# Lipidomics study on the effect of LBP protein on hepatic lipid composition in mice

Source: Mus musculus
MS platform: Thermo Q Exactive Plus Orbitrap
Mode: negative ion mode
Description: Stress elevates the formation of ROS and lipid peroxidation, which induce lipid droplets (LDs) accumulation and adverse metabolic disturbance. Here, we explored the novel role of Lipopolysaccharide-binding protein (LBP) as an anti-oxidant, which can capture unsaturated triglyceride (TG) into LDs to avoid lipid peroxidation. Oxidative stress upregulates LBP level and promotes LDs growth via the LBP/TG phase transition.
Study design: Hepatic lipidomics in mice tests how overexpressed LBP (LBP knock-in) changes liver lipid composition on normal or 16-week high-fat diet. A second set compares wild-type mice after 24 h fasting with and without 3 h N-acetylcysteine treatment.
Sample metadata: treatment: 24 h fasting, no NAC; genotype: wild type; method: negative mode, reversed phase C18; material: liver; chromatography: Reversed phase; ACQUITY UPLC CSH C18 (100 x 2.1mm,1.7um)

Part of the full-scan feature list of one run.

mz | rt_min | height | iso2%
755.5770 | 11.04 | 3.0e5 | -
362.8753 | 11.04 | 2.9e5 | -
452.2781 | 11.04 | 2.8e5 | -
747.5192 | 11.04 | 2.8e5 | -
984.6906 | 11.04 | 2.5e5 | -
1284.0031 | 11.04 | 2.2e5 | -
524.2786 | 11.04 | 2.2e5 | -
907.6663 | 11.04 | 2.1e5 | -
703.5487 | 11.04 | 1.8e5 | -
325.1838 | 11.04 | 1.5e5 | -
500.2786 | 11.04 | 1.4e5 | -
311.1687 | 11.04 | 1.2e5 | -
823.5902 | 11.06 | 1.0e6 | -
715.5775 | 11.06 | 6.9e5 | -
997.6960 | 11.06 | 5.7e5 | -
708.6149 | 11.06 | 4.7e5 | -
971.6609 | 11.06 | 2.5e5 | -
916.6443 | 11.06 | 2.1e5 | -
280.2360 | 11.06 | 1.4e5 | -
890.6275 | 11.08 | 1.2e6 | -
790.5759 | 11.08 | 5.9e5 | -
678.5298 | 11.08 | 5.4e5 | -
724.5206 | 11.08 | 4.2e5 | -
301.2184 | 11.08 | 4.1e5 | -
875.1373 | 11.08 | 3.7e5 | -
649.5531 | 11.08 | 2.9e5 | -
868.6460 | 11.08 | 2.8e5 | -
577.4273 | 11.08 | 2.2e5 | -
1151.7316 | 11.08 | 2.1e5 | -
221.1543 | 11.08 | 2.0e5 | -
1234.7374 | 11.08 | 1.9e5 | -
1197.8759 | 11.08 | 1.4e5 | -
478.2945 | 11.08 | 1.4e5 | -
1012.6840 | 11.08 | 1.4e5 | -
285.2070 | 11.08 | 1.1e5 | -
884.6384 | 11.10 | 1.5e6 | 16
709.4583 | 11.10 | 8.5e5 | -
808.4429 | 11.10 | 7.2e5 | -
249.9779 | 11.10 | 6.8e5 | -
610.8155 | 11.10 | 4.8e5 | -
